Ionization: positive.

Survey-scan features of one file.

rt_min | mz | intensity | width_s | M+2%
17.89 | 518.674 | 1.5e1 | 3 | -
17.89 | 251.912 | 1.5e1 | 4 | -
17.89 | 513.665 | 1.4e1 | 3 | -
17.90 | 211.889 | 1.5e1 | 4 | -
17.90 | 435.709 | 1.2e1 | 6 | -
17.90 | 167.986 | 1.0e1 | 3 | -
17.91 | 117.933 | 2.2e1 | 4 | -
17.91 | 475.727 | 1.7e1 | 6 | -
17.91 | 149.995 | 8.1e0 | 3 | -
17.92 | 153.983 | 3.4e1 | 4 | -
17.92 | 140.957 | 2.6e1 | 4 | -
17.92 | 140.994 | 1.6e1 | 3 | -
17.93 | 158.003 | 2.7e1 | 12 | -
17.93 | 494.799 | 2.3e1 | 3 | -
17.93 | 418.793 | 1.1e1 | 5 | -
17.94 | 145.934 | 4.9e1 | 6 | -
17.94 | 110.521 | 4.1e1 | 11 | -
17.94 | 153.002 | 1.5e1 | 3 | -
17.94 | 151.949 | 1.4e1 | 7 | -
17.94 | 108.966 | 1.0e1 | 5 | -
17.94 | 149.957 | 5.4e1 | 9 | -
17.94 | 125.967 | 2.5e1 | 6 | -
17.95 | 156.973 | 5.3e1 | 4 | -
17.95 | 109.021 | 2.1e1 | 5 | -
17.95 | 130.012 | 2.0e1 | 2 | -
17.96 | 143.964 | 3.7e1 | 5 | -
17.96 | 262.860 | 3.3e1 | 8 | -
17.96 | 358.815 | 2.1e1 | 4 | -
17.97 | 144.985 | 3.2e1 | 5 | -
17.97 | 201.003 | 2.0e1 | 7 | -
17.97 | 148.467 | 1.0e1 | 3 | -
17.97 | 134.480 | 9.1e0 | 7 | -
17.98 | 492.728 | 1.5e1 | 6 | -
17.98 | 125.472 | 1.3e1 | 7 | -
17.99 | 117.938 | 3.2e1 | 10 | -
17.99 | 509.714 | 1.4e1 | 4 | -
17.99 | 146.979 | 3.2e1 | 6 | -
17.99 | 126.960 | 2.9e1 | 6 | -
17.99 | 183.986 | 2.2e1 | 2 | -
17.99 | 176.978 | 1.4e1 | 6 | -
18.00 | 127.456 | 1.6e1 | 12 | -
18.00 | 122.970 | 7.1e0 | 4 | -
18.01 | 102.016 | 2.1e1 | 2 | -
18.01 | 193.935 | 9.1e0 | 4 | -
18.02 | 126.964 | 2.5e1 | 3 | -
18.02 | 180.989 | 1.9e1 | 5 | -
18.03 | 257.888 | 1.3e1 | 5 | -
18.03 | 488.731 | 7.1e0 | 3 | -
18.04 | 144.982 | 2.0e1 | 6 | -
18.04 | 129.956 | 1.7e1 | 10 | -
18.05 | 102.013 | 1.7e1 | 5 | -
18.05 | 136.461 | 1.7e1 | 5 | -
18.05 | 206.428 | 1.3e1 | 7 | -
18.05 | 133.926 | 7.1e0 | 5 | -
18.06 | 291.866 | 1.6e1 | 6 | -
18.06 | 247.947 | 1.5e1 | 3 | -
18.06 | 451.787 | 1.3e1 | 8 | -
18.06 | 125.469 | 1.2e1 | 6 | -
18.06 | 566.703 | 9.1e0 | 5 | -
18.06 | 455.777 | 6.6e0 | 5 | -
18.07 | 480.716 | 3.1e1 | 3 | -
18.07 | 156.971 | 3.0e1 | 5 | -
18.07 | 554.694 | 9.1e0 | 3 | -
18.08 | 361.797 | 2.0e1 | 3 | -
18.09 | 270.889 | 1.8e1 | 3 | -
18.10 | 127.964 | 1.1e1 | 5 | -
18.10 | 714.602 | 9.1e0 | 3 | -
18.11 | 260.874 | 2.3e1 | 4 | -
18.11 | 238.372 | 1.3e1 | 4 | -
18.13 | 131.967 | 1.7e1 | 6 | -
18.15 | 259.895 | 4.2e1 | 4 | -
18.15 | 480.725 | 2.7e1 | 4 | -
18.16 | 318.796 | 3.4e1 | 9 | -
18.16 | 113.017 | 8.1e0 | 3 | -
18.16 | 304.895 | 3.3e1 | 5 | -
18.16 | 361.798 | 1.8e1 | 4 | -
18.16 | 102.014 | 1.0e1 | 3 | -
18.16 | 523.682 | 7.1e0 | 5 | -
18.17 | 140.961 | 2.6e1 | 4 | -
18.17 | 118.948 | 7.1e0 | 4 | -
18.18 | 288.894 | 1.6e1 | 4 | -
18.19 | 263.867 | 4.2e1 | 16 | -
18.20 | 144.986 | 1.4e1 | 6 | -
18.20 | 264.871 | 1.4e1 | 4 | -
18.20 | 153.954 | 6.1e0 | 4 | -
18.21 | 143.961 | 5.3e1 | 46 | -
18.21 | 126.968 | 2.4e1 | 3 | -
18.21 | 275.888 | 2.2e1 | 2 | -
18.21 | 100.952 | 9.5e0 | 4 | -
18.22 | 115.969 | 4.8e1 | 12 | -
18.22 | 158.002 | 2.3e1 | 3 | -
18.22 | 131.971 | 1.8e1 | 6 | -
18.23 | 117.934 | 2.1e1 | 4 | -
18.24 | 156.968 | 1.8e1 | 5 | -
18.24 | 138.972 | 1.2e1 | 4 | -
18.24 | 129.953 | 8.4e0 | 4 | -
18.26 | 118.944 | 1.7e1 | 3 | -
18.26 | 130.008 | 8.1e0 | 8 | -
18.26 | 494.809 | 6.3e0 | 5 | -
18.27 | 247.866 | 1.8e1 | 8 | -
